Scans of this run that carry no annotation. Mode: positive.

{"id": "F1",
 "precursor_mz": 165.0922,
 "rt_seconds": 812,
 "mass": [57.0159, 79.0389, 91.0764, 97.0623, 102.0600, 103.0477, 104.0583, 105.0789, 107.0529, 108.0497, 109.1039, 119.0825, 121.0673, 122.0710, 137.0922],
 "h": [440, 385, 458, 192, 92, 550, 330, 999, 990, 275, 348, 385, 422, 935, 660]}

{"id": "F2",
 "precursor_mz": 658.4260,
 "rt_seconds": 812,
 "mass": [98.0926, 108.0553, 121.0627, 283.0852, 300.1499, 312.1314, 316.1166, 322.1461, 327.1983, 333.1182, 375.0924, 377.1439, 385.1661, 392.1646, 404.2378, 406.1645, 426.1587, 442.2067, 449.1905, 498.2210, 509.2477, 523.2262, 614.2148, 624.2659, 639.4175, 656.2832, 656.4014, 658.4251],
 "h": [35, 23, 34, 41, 22, 47, 25, 24, 23, 23, 27, 30, 60, 41, 27, 22, 32, 26, 24, 23, 23, 44, 34, 42, 31, 43, 41, 999]}

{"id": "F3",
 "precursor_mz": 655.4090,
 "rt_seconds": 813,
 "mass": [103.0494, 124.0483, 148.0786, 259.1615, 281.1425, 294.1319, 295.1313, 298.1063, 310.1602, 315.0881, 323.1337, 327.2027, 345.1906, 359.1331, 360.1658, 363.1885, 371.2404, 384.1429, 396.3159, 397.1577, 412.3076, 487.2147, 524.2910, 568.3211, 580.3646, 641.3542, 652.3052, 653.2811],
 "h": [336, 221, 242, 348, 295, 246, 233, 295, 237, 430, 410, 385, 356, 279, 373, 348, 250, 999, 229, 250, 233, 287, 454, 233, 250, 266, 299, 524]}

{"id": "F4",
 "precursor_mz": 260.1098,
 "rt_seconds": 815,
 "mass": [95.0734, 97.0026, 99.0200, 102.0515, 103.0489, 105.0295, 105.1126, 115.0493, 116.0591, 117.0473, 120.0785, 123.0937, 128.0529, 130.0626, 131.0653, 142.0679, 143.0696, 144.0568, 154.0699, 155.0640, 230.0851, 232.1031, 245.7447, 257.0861, 258.0899, 260.1076],
 "h": [21, 25, 31, 31, 86, 31, 31, 51, 54, 43, 62, 31, 32, 365, 58, 38, 121, 24, 34, 43, 25, 38, 25, 25, 69, 999]}

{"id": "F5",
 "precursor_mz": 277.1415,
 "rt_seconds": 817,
 "mass": [91.0527, 94.9961, 103.0498, 117.0701, 120.0774, 121.0332, 122.0590, 138.0755, 144.0939, 205.0698, 235.1334, 260.0993, 261.0666, 262.0644, 265.0974],
 "h": [43, 69, 118, 49, 102, 138, 49, 53, 59, 77, 81, 43, 999, 215, 81]}

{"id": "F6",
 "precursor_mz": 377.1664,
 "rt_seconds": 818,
 "mass": [91.0532, 105.0674, 116.0537, 123.0746, 128.0596, 146.0579, 232.0158, 244.1167, 245.1114, 246.1215, 256.1221, 258.0958, 261.1210, 270.1008, 282.0529, 283.2010, 285.1205, 289.1097, 292.1553, 301.1308, 331.1262, 332.1412, 333.1401, 349.1649, 350.1590, 357.2065, 375.1988, 377.1639],
 "h": [13, 9, 7, 15, 7, 10, 6, 7, 10, 6, 8, 10, 6, 29, 7, 8, 23, 11, 6, 7, 7, 8, 9, 32, 9, 6, 17, 999]}

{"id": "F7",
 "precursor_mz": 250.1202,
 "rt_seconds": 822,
 "mass": [91.0492, 92.0184, 94.0420, 95.0407, 96.9829, 103.0450, 105.0505, 107.0341, 108.0404, 109.0465, 114.0393, 119.0325, 122.0915, 122.9836, 125.0004, 129.0709, 130.0450, 132.1026, 134.0466, 135.0737, 141.0664, 149.9971, 173.0652, 182.0645, 183.0422, 220.0255],
 "h": [132, 99, 60, 75, 57, 53, 97, 999, 290, 335, 104, 98, 56, 63, 66, 54, 56, 48, 810, 48, 48, 202, 50, 120, 56, 63]}

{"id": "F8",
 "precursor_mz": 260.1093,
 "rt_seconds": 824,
 "mass": [102.0459, 103.0531, 104.0465, 115.0527, 116.0550, 117.0557, 128.0519, 129.0503, 130.0632, 131.0631, 142.0664, 143.0724, 144.0714, 154.0603, 155.0668, 258.0865, 260.1061],
 "h": [13, 75, 29, 151, 32, 23, 23, 22, 247, 29, 11, 141, 31, 34, 15, 11, 999]}

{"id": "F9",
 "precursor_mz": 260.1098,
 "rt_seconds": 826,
 "mass": [103.0520, 104.0513, 115.0534, 116.0572, 117.0564, 127.0521, 128.0535, 130.0631, 131.0659, 142.0625, 143.0749, 144.0751, 154.0675, 155.0661, 230.0989, 258.0828],
 "h": [191, 64, 409, 122, 116, 61, 53, 999, 134, 126, 466, 58, 158, 45, 40, 46]}

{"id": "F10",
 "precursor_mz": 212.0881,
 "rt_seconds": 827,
 "mass": [113.0380, 114.0336, 115.0506, 116.0456, 140.0491, 141.0500, 167.0606],
 "h": [361, 205, 121, 56, 999, 170, 79]}

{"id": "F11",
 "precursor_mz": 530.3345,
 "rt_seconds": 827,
 "mass": [105.0693, 177.1186, 260.1075, 284.1561, 287.1103, 289.1641, 296.1008, 297.1860, 306.6862, 324.1007, 327.1984, 341.2942, 347.2325, 356.1617, 357.2162, 391.2198, 394.1633, 408.1996, 431.2867, 446.1818, 479.2774, 512.3107, 513.2603, 514.1896, 515.3273, 516.3207, 527.2775, 528.2230],
 "h": [323, 221, 999, 221, 323, 475, 229, 221, 225, 282, 254, 258, 274, 422, 295, 254, 258, 229, 237, 311, 250, 233, 242, 225, 242, 418, 352, 635]}

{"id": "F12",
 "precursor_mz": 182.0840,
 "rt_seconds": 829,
 "mass": [90.0408, 91.0605, 93.0530, 96.0396, 105.0322, 108.0785, 109.0812, 110.0585, 112.0639, 113.0519, 115.0513, 118.0640, 119.0570, 120.0398, 129.0661, 132.0433, 132.9572, 133.0494, 134.0572, 136.0709, 137.0787, 138.1236, 139.0641, 140.0686, 142.0674, 149.0535, 164.0695, 182.0816],
 "h": [230, 230, 581, 960, 197, 490, 269, 999, 264, 168, 317, 163, 283, 658, 144, 178, 235, 163, 250, 629, 221, 250, 154, 648, 178, 187, 288, 552]}

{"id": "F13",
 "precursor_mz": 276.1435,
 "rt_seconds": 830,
 "mass": [91.0443, 92.0542, 95.0034, 95.0829, 97.0805, 103.0363, 104.0844, 105.0264, 106.0636, 115.0580, 116.0484, 117.0668, 120.0369, 130.0652, 133.1378, 134.0293, 143.0699, 145.0464, 149.0235, 155.0764, 156.0716, 157.0773, 182.9898, 258.0891, 259.0938, 260.1041, 261.0665, 274.1223],
 "h": [201, 174, 193, 163, 170, 235, 148, 189, 159, 511, 144, 212, 102, 450, 170, 182, 375, 110, 140, 424, 144, 163, 125, 148, 182, 999, 144, 250]}

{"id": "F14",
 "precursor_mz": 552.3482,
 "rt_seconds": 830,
 "mass": [91.0489, 117.0667, 255.0871, 266.1716, 279.0638, 281.0976, 295.1169, 297.1323, 300.1310, 326.1187, 331.1125, 336.1032, 355.0866, 421.6978, 432.2703, 434.1879, 438.2570, 441.2496, 457.2547, 486.1636, 495.1961, 513.3834, 526.3282, 531.3947, 532.2202, 532.3682, 549.3530, 550.1772],
 "h": [456, 418, 356, 399, 818, 706, 344, 399, 812, 450, 375, 456, 381, 368, 356, 412, 443, 368, 587, 375, 412, 512, 543, 780, 474, 481, 999, 780]}

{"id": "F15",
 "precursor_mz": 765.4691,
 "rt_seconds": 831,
 "mass": [271.1419, 307.1237, 310.2028, 311.0672, 313.1005, 314.1469, 329.1883, 370.1533, 385.1601, 410.3022, 421.2688, 427.1717, 446.0941, 461.1473, 461.2653, 463.1653, 485.1989, 485.7053, 492.1904, 499.1941, 521.1684, 555.0018, 572.1252, 747.3049, 750.2679, 762.4418, 763.2493, 763.4023],
 "h": [361, 361, 368, 340, 340, 375, 388, 500, 500, 395, 402, 375, 368, 534, 395, 381, 409, 368, 402, 361, 693, 347, 347, 472, 465, 381, 437, 999]}

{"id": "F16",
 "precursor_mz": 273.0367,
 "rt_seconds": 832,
 "mass": [105.0629, 106.0622, 107.0495, 111.9865, 113.0641, 113.9891, 116.0469, 117.0574, 121.0419, 130.0002, 144.0450, 145.0437, 256.1708, 273.0338],
 "h": [74, 58, 82, 301, 59, 40, 999, 121, 69, 246, 290, 86, 41, 136]}

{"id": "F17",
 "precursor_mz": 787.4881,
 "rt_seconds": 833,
 "mass": [110.0198, 127.1177, 133.0797, 141.0631, 263.1577, 293.1869, 299.1136, 310.2100, 314.1227, 337.1396, 360.1969, 371.1355, 434.1570, 443.0770, 447.1680, 462.3918, 463.1830, 466.2135, 473.1816, 487.1971, 497.0637, 553.8135, 564.2288, 567.3254, 594.3959, 690.4564, 770.4462, 771.3777],
 "h": [861, 649, 549, 662, 549, 861, 562, 612, 674, 599, 537, 549, 961, 874, 587, 612, 537, 562, 687, 749, 575, 612, 575, 999, 587, 961, 612, 612]}

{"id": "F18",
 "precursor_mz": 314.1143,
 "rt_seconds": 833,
 "mass": [91.0529, 103.0526, 104.0442, 105.0283, 107.0808, 109.0614, 111.0517, 120.0682, 128.0446, 263.1758, 266.0781, 268.1076, 269.1096, 270.0658, 271.1526, 273.2478, 278.0417, 279.1156, 283.1298, 284.1485, 294.0762, 295.0620, 295.1607, 296.1095, 297.1109, 298.0220, 298.1327, 312.1356],
 "h": [240, 366, 300, 224, 229, 229, 218, 229, 273, 224, 371, 999, 388, 218, 240, 218, 235, 328, 218, 284, 246, 322, 240, 497, 349, 246, 306, 328]}

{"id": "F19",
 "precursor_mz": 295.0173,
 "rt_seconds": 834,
 "mass": [90.0452, 91.0502, 105.0380, 109.0658, 115.0565, 119.0575, 121.0809, 189.8197, 255.0495, 261.1168, 263.0860, 275.1481, 276.1707, 276.7519, 277.1384, 278.1197, 278.7654, 279.1090, 280.9230, 281.0074, 281.0968, 293.1848],
 "h": [372, 999, 245, 382, 441, 431, 411, 157, 333, 147, 362, 578, 353, 157, 431, 294, 206, 842, 118, 362, 206, 235]}

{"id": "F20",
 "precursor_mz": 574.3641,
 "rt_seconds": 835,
 "mass": [105.0710, 267.0844, 295.1232, 295.2041, 297.6730, 298.0995, 301.0764, 302.1326, 303.1717, 316.1502, 332.1778, 336.1995, 342.0706, 343.1383, 346.1343, 365.1458, 380.1680, 393.2539, 411.2820, 412.2871, 431.2327, 442.1989, 479.3825, 510.1302, 544.2087, 554.2766, 557.3657, 572.3271],
 "h": [359, 387, 421, 584, 387, 359, 404, 393, 455, 359, 348, 415, 354, 399, 483, 365, 404, 387, 999, 657, 393, 365, 471, 471, 359, 410, 825, 438]}

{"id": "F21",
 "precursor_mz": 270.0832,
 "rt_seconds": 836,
 "mass": [91.0514, 93.0638, 96.0801, 103.0535, 104.1131, 105.0475, 106.0613, 107.0762, 110.0996, 111.0312, 115.0549, 116.0966, 117.0449, 119.0837, 122.0962, 127.1135, 129.0668, 139.9223, 140.0493, 141.0546, 143.0721, 144.0366, 147.1311, 155.0744, 167.0546, 254.0953, 256.0951, 268.1787],
 "h": [282, 182, 136, 168, 59, 345, 218, 182, 95, 168, 100, 386, 118, 227, 218, 150, 236, 64, 999, 227, 204, 114, 95, 164, 236, 200, 104, 182]}

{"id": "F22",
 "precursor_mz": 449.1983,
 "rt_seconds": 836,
 "mass": [105.0533, 109.0847, 113.0355, 122.0955, 123.0531, 130.0577, 254.0890, 271.0401, 273.1213, 282.1251, 301.1179, 304.1411, 313.1127, 314.1368, 319.1228, 321.1418, 326.1539, 372.1832, 387.1907, 390.1481, 398.3009, 404.1494, 405.1774, 431.1428, 432.1912, 433.1354, 447.1895, 447.3203],
 "h": [388, 548, 347, 437, 513, 555, 368, 368, 361, 375, 513, 708, 555, 763, 444, 347, 687, 541, 444, 340, 999, 472, 430, 624, 520, 368, 409, 749]}

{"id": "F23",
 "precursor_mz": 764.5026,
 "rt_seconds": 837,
 "mass": [131.0468, 137.0709, 139.1005, 302.0718, 307.1578, 319.9412, 326.1083, 334.1633, 344.1376, 357.1684, 363.1738, 374.1454, 375.2104, 379.2303, 385.2363, 395.1775, 401.1722, 406.1812, 479.1483, 526.2588, 527.9267, 553.2610, 572.8075, 733.2807, 747.4629, 749.3287, 762.3293, 764.5001],
 "h": [134, 139, 130, 147, 122, 120, 147, 188, 134, 142, 117, 132, 127, 117, 117, 125, 149, 137, 181, 127, 120, 159, 161, 147, 169, 120, 230, 999]}

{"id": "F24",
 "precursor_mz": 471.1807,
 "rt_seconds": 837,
 "mass": [95.0781, 115.0538, 256.1036, 280.1296, 289.1178, 298.1550, 299.0976, 301.1747, 308.1232, 309.0850, 320.1198, 321.1352, 329.1171, 339.1283, 352.1325, 357.1989, 393.2133, 399.2160, 404.1639, 406.1483, 409.2167, 411.0963, 413.2576, 419.2529, 452.2433, 453.2917, 469.2266, 471.1814],
 "h": [285, 148, 193, 167, 190, 176, 371, 190, 349, 140, 184, 198, 162, 212, 154, 142, 215, 254, 142, 156, 198, 159, 167, 148, 140, 145, 463, 999]}

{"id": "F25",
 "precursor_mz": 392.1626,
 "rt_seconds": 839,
 "mass": [98.0924, 105.0433, 109.0590, 268.1107, 270.1310, 286.1261, 301.1052, 304.1955, 314.1111, 315.1104, 331.1414, 338.1199, 344.1115, 346.1662, 348.1654, 350.1032, 357.1971, 361.1048, 364.1259, 373.1877, 375.2122, 376.1410, 377.2519, 378.1320, 378.2838, 379.2812, 390.1559, 392.1617],
 "h": [34, 20, 11, 26, 12, 12, 20, 12, 71, 13, 15, 11, 15, 19, 17, 11, 20, 13, 14, 15, 30, 42, 15, 17, 15, 80, 40, 999]}

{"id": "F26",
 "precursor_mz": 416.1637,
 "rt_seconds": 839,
 "mass": [114.0937, 130.0606, 143.0834, 146.0585, 174.0642, 272.1035, 302.0987, 331.1772, 371.1308, 382.2148, 398.1444, 400.1902, 414.3317],
 "h": [58, 74, 56, 49, 53, 51, 74, 44, 46, 42, 44, 56, 999]}

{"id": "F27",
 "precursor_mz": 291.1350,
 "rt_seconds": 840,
 "mass": [91.0524, 100.0751, 102.0424, 103.0493, 105.0722, 107.0491, 115.0666, 116.0401, 117.0522, 118.0622, 119.0754, 120.0762, 121.0289, 128.0447, 129.0554, 132.0424, 133.0988, 141.0945, 144.0381, 146.0569, 185.0652, 256.1920, 262.2684, 263.1114, 264.1054, 274.0957, 275.1411, 285.1146],
 "h": [252, 189, 195, 749, 346, 148, 121, 217, 332, 933, 999, 266, 104, 491, 176, 137, 110, 104, 195, 820, 102, 102, 126, 102, 206, 349, 121, 123]}

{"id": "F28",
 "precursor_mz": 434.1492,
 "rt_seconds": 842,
 "mass": [118.0616, 270.0982, 299.1064, 300.1057, 347.1876, 434.1531],
 "h": [43, 90, 999, 162, 40, 92]}

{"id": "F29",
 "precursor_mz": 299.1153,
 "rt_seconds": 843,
 "mass": [86.0502, 91.0526, 97.0697, 105.0622, 110.0625, 113.0387, 115.0909, 116.0515, 119.0500, 121.0406, 132.0662, 145.0330, 184.1143, 254.0986, 257.0994, 258.1323, 260.1151, 262.2253, 263.1711, 264.1790, 272.3345, 281.1930, 282.1021, 285.0573, 285.1347, 290.1591, 297.1589, 299.1184],
 "h": [238, 182, 203, 265, 238, 259, 293, 203, 300, 245, 280, 349, 245, 251, 217, 210, 245, 328, 259, 259, 230, 356, 196, 342, 335, 259, 454, 999]}

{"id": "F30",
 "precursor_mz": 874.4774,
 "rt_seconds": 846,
 "mass": [279.1815, 296.1460, 298.1131, 303.0827, 304.1685, 314.1693, 331.0621, 335.1582, 344.1875, 353.2143, 354.1545, 421.2711, 422.1301, 438.2169, 457.2162, 468.2209, 486.2151, 490.2035, 522.2933, 527.1744, 543.2563, 545.2032, 570.2858, 579.2643, 580.2961, 606.4473, 763.3560, 834.4648],
 "h": [619, 746, 689, 661, 605, 563, 703, 999, 563, 872, 605, 732, 605, 549, 577, 549, 577, 760, 689, 563, 774, 703, 605, 760, 563, 591, 619, 633]}

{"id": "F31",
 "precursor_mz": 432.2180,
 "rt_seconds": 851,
 "mass": [288.0990, 289.1021, 299.1110, 301.2246, 302.1188, 432.2152],
 "h": [486, 90, 28, 33, 84, 999]}

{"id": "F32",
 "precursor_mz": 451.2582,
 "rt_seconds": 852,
 "mass": [109.0663, 110.0626, 114.0885, 130.0640, 157.0752, 250.0834, 253.0718, 259.0969, 262.1250, 265.0867, 275.0930, 275.1998, 276.0977, 297.1056, 297.2113, 303.1385, 318.1418, 321.0216, 338.2081, 339.1161, 357.2464, 415.1703, 421.1890, 433.2365, 434.2046, 435.1911, 436.1049, 449.2021],
 "h": [456, 214, 309, 317, 190, 329, 186, 190, 289, 206, 206, 206, 194, 254, 190, 198, 262, 186, 999, 202, 190, 246, 262, 361, 258, 234, 230, 634]}

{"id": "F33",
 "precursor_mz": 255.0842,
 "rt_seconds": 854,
 "mass": [113.0366, 115.0528, 116.0486, 117.0612, 126.0428, 127.0556, 128.0526, 129.0540, 130.0630, 140.0487, 141.0514, 145.0624, 146.0615, 153.0586, 154.0642, 155.0639, 156.0702, 179.0546, 181.0745, 182.0703, 209.0753, 227.0798],
 "h": [108, 60, 67, 164, 64, 338, 565, 141, 100, 159, 134, 117, 183, 104, 999, 489, 48, 49, 210, 59, 74, 265]}

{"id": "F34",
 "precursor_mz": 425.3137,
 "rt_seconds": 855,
 "mass": [109.0777, 117.0892, 118.0665, 130.0587, 156.0848, 164.0926, 260.1010, 277.0416, 285.1129, 285.2314, 299.0827, 320.0798, 322.7637, 332.1302, 335.0448, 339.2300, 342.1489, 351.1803, 356.2771, 363.1386, 364.0332, 371.2670, 388.1913, 391.3249, 393.1527, 395.1088, 401.1624, 409.3669],
 "h": [510, 653, 530, 479, 449, 540, 449, 469, 500, 489, 469, 795, 500, 479, 612, 469, 581, 612, 510, 489, 540, 561, 520, 459, 510, 999, 663, 540]}

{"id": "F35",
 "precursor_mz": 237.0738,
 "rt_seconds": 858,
 "mass": [91.0517, 94.0705, 95.0809, 100.0735, 100.9960, 103.0469, 104.0503, 105.0673, 111.0755, 115.0462, 121.0268, 121.0859, 128.0467, 136.0676, 141.0603, 146.0658, 147.1270, 152.0983, 158.0589, 178.8237, 192.9942],
 "h": [621, 455, 400, 511, 122, 466, 366, 999, 500, 433, 400, 599, 755, 500, 677, 155, 422, 333, 366, 211, 599]}

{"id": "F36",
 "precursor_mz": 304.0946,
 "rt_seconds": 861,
 "mass": [93.0679, 107.0811, 108.0575, 115.0529, 128.0351, 130.0660, 148.1136, 154.0608, 258.1102, 259.0920, 260.1083, 261.0196, 261.1100, 267.1628, 271.1294, 288.1176, 304.0949],
 "h": [47, 42, 57, 147, 49, 73, 44, 61, 48, 108, 999, 41, 115, 50, 41, 72, 731]}

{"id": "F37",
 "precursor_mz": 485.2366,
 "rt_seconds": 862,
 "mass": [107.0858, 119.0873, 159.1186, 276.1353, 296.1387, 319.2507, 337.2455, 350.2046, 372.1803, 412.2765, 413.2774, 414.2896, 430.2921, 431.2981, 441.1878, 448.3021, 449.2973, 466.1659, 466.3126, 483.2534, 485.2329],
 "h": [46, 57, 48, 44, 42, 67, 174, 45, 56, 999, 328, 77, 547, 199, 42, 206, 74, 62, 111, 96, 105]}

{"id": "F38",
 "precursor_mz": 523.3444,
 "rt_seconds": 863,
 "mass": [107.0497, 131.0808, 133.0840, 256.0940, 261.0909, 274.1118, 294.0834, 314.0907, 321.1425, 340.1064, 344.0620, 346.1251, 347.1090, 348.1465, 356.1325, 389.1126, 391.1487, 405.0953, 421.1201, 421.2899, 438.2659, 452.5200, 480.9363, 489.2554, 506.1678, 507.1914, 520.3397, 521.2274],
 "h": [564, 436, 487, 461, 641, 487, 427, 666, 418, 572, 615, 402, 717, 709, 862, 546, 589, 487, 453, 418, 538, 418, 418, 581, 538, 453, 940, 999]}

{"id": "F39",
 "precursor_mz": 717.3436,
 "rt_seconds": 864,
 "mass": [132.1054, 269.0813, 300.1877, 301.2001, 306.1064, 322.1127, 325.1508, 374.1818, 391.1659, 411.2859, 431.1630, 435.2234, 437.1626, 441.1864, 452.1530, 471.2155, 495.2236, 509.1595, 521.2980, 558.2408, 645.3586, 646.3555, 653.2308, 655.3493, 673.3610, 714.2720, 715.3694, 717.3469],
 "h": [106, 104, 757, 94, 93, 135, 111, 106, 127, 102, 111, 151, 123, 93, 112, 93, 115, 131, 101, 88, 551, 279, 109, 123, 113, 108, 166, 999]}

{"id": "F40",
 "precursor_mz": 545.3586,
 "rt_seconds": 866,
 "mass": [91.0504, 98.9843, 109.0599, 110.0666, 256.1024, 284.1241, 291.2361, 295.1445, 305.2132, 308.1293, 310.0930, 311.0911, 312.1186, 326.1518, 348.1296, 353.2211, 361.1680, 372.2188, 407.2008, 409.1506, 415.8475, 419.1994, 431.3071, 432.2050, 508.2245, 527.2819, 528.2755, 543.2502],
 "h": [441, 313, 296, 511, 366, 395, 296, 360, 337, 395, 290, 296, 453, 348, 296, 331, 290, 296, 319, 331, 319, 313, 319, 296, 308, 453, 430, 999]}

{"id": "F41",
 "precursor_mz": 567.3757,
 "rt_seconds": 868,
 "mass": [103.0515, 106.0664, 111.0595, 122.0656, 124.0730, 144.0325, 232.8845, 252.1637, 274.1604, 290.1055, 297.1011, 311.1156, 325.0974, 332.1571, 335.1496, 371.1502, 377.2061, 383.2162, 394.2981, 421.2773, 423.1099, 432.1902, 453.2219, 463.2003, 541.2041, 547.3298, 552.1699, 565.2365],
 "h": [444, 280, 380, 321, 321, 304, 310, 368, 327, 339, 333, 310, 456, 426, 444, 456, 280, 327, 438, 292, 333, 362, 438, 286, 327, 321, 292, 999]}

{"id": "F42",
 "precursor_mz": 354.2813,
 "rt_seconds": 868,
 "mass": [96.0371, 100.0312, 109.0975, 110.0557, 144.0491, 149.1093, 157.0824, 158.0556, 265.1531, 267.1051, 269.0904, 270.1288, 271.2046, 281.1419, 291.1669, 292.0187, 304.1880, 307.1003, 311.1212, 313.1412, 319.2322, 322.2085, 323.1178, 327.2372, 336.1854, 337.1885, 338.2264, 352.1578],
 "h": [999, 349, 569, 325, 390, 365, 374, 447, 885, 406, 365, 463, 358, 479, 341, 365, 666, 374, 341, 341, 463, 772, 471, 341, 902, 593, 666, 625]}

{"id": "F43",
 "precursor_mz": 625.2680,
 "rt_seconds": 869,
 "mass": [161.0592, 278.0765, 297.1011, 307.0915, 307.1642, 313.1856, 323.0782, 325.1022, 326.1096, 351.0801, 365.1473, 368.1542, 395.1017, 396.1879, 404.2083, 423.1649, 423.2790, 430.2035, 457.1736, 462.1892, 463.1924, 464.1914, 466.1558, 488.1612, 607.2913, 609.1981, 623.2938, 625.2610],
 "h": [208, 151, 141, 296, 213, 143, 163, 657, 289, 526, 237, 165, 155, 158, 148, 151, 175, 165, 148, 999, 256, 148, 155, 378, 148, 194, 483, 994]}

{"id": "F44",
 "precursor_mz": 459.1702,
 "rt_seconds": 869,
 "mass": [98.0896, 109.0719, 144.0566, 263.1379, 266.1271, 267.1364, 282.1771, 294.1243, 295.1405, 300.1097, 314.1289, 316.1721, 327.1607, 328.1680, 330.1361, 333.2030, 344.1557, 385.1385, 395.1818, 412.2196, 413.1444, 414.1567, 423.2231, 441.1656, 443.2074, 444.2259, 457.1578, 457.2913],
 "h": [170, 232, 181, 175, 999, 340, 221, 781, 252, 173, 246, 207, 209, 195, 291, 192, 235, 156, 255, 175, 159, 178, 184, 184, 300, 164, 342, 309]}

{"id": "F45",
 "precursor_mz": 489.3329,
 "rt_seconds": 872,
 "mass": [95.0827, 256.1018, 269.1180, 274.1033, 282.1048, 285.1416, 291.0825, 293.2030, 294.1131, 298.1271, 314.1309, 332.2171, 336.1032, 359.1430, 404.1353, 428.0614, 432.2097, 439.2555, 443.2645, 445.2287, 451.2766, 456.2554, 457.2195, 472.2106, 473.2312, 477.7241, 487.2236, 489.3319],
 "h": [54, 66, 57, 58, 60, 60, 65, 55, 69, 54, 62, 53, 59, 72, 65, 59, 56, 57, 56, 64, 60, 71, 55, 122, 94, 56, 136, 999]}

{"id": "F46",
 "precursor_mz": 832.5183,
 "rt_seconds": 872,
 "mass": [267.1252, 273.1782, 285.1788, 286.2165, 299.0878, 322.1169, 349.2013, 352.0938, 355.0721, 367.1644, 380.3069, 383.1967, 406.0748, 430.2859, 440.2019, 445.2045, 455.2028, 458.1959, 463.2655, 483.1877, 517.2922, 535.0396, 610.2911, 621.2021, 673.3096, 768.0613, 775.2859, 795.3444],
 "h": [666, 639, 999, 799, 813, 599, 893, 599, 946, 666, 746, 759, 773, 573, 639, 719, 866, 733, 693, 666, 693, 693, 666, 586, 626, 639, 599, 693]}

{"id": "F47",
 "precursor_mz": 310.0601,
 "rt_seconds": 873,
 "mass": [92.0436, 95.0057, 95.0472, 107.0794, 109.1002, 114.0328, 120.0421, 129.0638, 130.0556, 144.0706, 147.1068, 161.0419, 181.0601, 207.0561, 248.0744, 263.0547, 263.1486, 264.0685, 269.0435, 271.1281, 273.2189, 277.0764, 279.0770, 280.0938, 291.0642, 291.1903, 293.1504, 308.1242],
 "h": [119, 124, 102, 126, 97, 105, 460, 92, 129, 221, 109, 117, 134, 105, 100, 114, 109, 265, 102, 117, 109, 131, 999, 236, 180, 122, 219, 170]}

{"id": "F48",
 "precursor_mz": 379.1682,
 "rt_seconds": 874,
 "mass": [91.0565, 105.0644, 107.0471, 113.0740, 143.0816, 145.0653, 156.0904, 254.1102, 261.1175, 283.0932, 304.1355, 306.1443, 309.1574, 310.1481, 319.1176, 326.2026, 331.1174, 336.1329, 345.1275, 347.1059, 359.1976, 360.1259, 360.2181, 361.2322, 362.1842, 363.1900, 377.2100, 379.1723],
 "h": [67, 81, 228, 68, 63, 63, 64, 72, 726, 82, 82, 64, 73, 71, 65, 93, 107, 106, 118, 68, 233, 141, 82, 105, 112, 111, 279, 999]}

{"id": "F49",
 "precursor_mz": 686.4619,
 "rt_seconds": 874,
 "mass": [97.0594, 98.0914, 121.0746, 286.2453, 288.1413, 294.0944, 300.1831, 311.0967, 315.0926, 317.1916, 359.1066, 372.1775, 378.1367, 395.1295, 401.1752, 404.1624, 405.1827, 417.1493, 424.2201, 429.0768, 429.2004, 466.1461, 496.4317, 642.4075, 654.2906, 672.4048, 684.3648, 686.4609],
 "h": [22, 19, 18, 13, 16, 17, 46, 15, 16, 13, 13, 16, 15, 12, 33, 13, 15, 13, 13, 21, 13, 16, 19, 13, 13, 22, 24, 999]}

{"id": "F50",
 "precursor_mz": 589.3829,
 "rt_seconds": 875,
 "mass": [95.0841, 119.0799, 270.1097, 273.1325, 277.1958, 292.1340, 295.1441, 303.1046, 317.0854, 326.1760, 337.0922, 347.1498, 349.1124, 355.1753, 360.0725, 368.9846, 379.1789, 380.1472, 391.1455, 400.1536, 421.2630, 452.1801, 528.2601, 569.2383, 571.2227, 574.3173, 587.2496, 587.3849],
 "h": [722, 482, 473, 455, 491, 589, 580, 508, 624, 473, 642, 517, 731, 535, 589, 482, 954, 651, 482, 580, 642, 473, 455, 500, 722, 464, 999, 678]}

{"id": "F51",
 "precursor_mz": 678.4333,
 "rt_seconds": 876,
 "mass": [276.1058, 295.1872, 299.1483, 303.1074, 307.1525, 308.0981, 323.1666, 327.1808, 328.0863, 329.1331, 333.1178, 340.0784, 348.1263, 356.1183, 360.1525, 364.1380, 376.1196, 377.2568, 379.1502, 385.1770, 398.3348, 437.1822, 469.1540, 644.2899, 650.2626, 659.2714, 676.3669, 678.4340],
 "h": [26, 26, 32, 32, 38, 35, 26, 32, 26, 31, 39, 39, 27, 30, 29, 40, 35, 39, 48, 30, 26, 27, 31, 27, 27, 27, 56, 999]}

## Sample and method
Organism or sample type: Bacteria (unidentified marine isolate)
Acquired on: micrOTOF-Q II
Preparation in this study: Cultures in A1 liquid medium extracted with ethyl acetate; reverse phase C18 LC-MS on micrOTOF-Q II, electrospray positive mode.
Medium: A1 liquid medium
Material: bacterial culture extract
Method: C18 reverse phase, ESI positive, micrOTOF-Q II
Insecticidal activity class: C
Extract: ethyl acetate
Title: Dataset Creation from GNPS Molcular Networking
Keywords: Marine, Bacteria
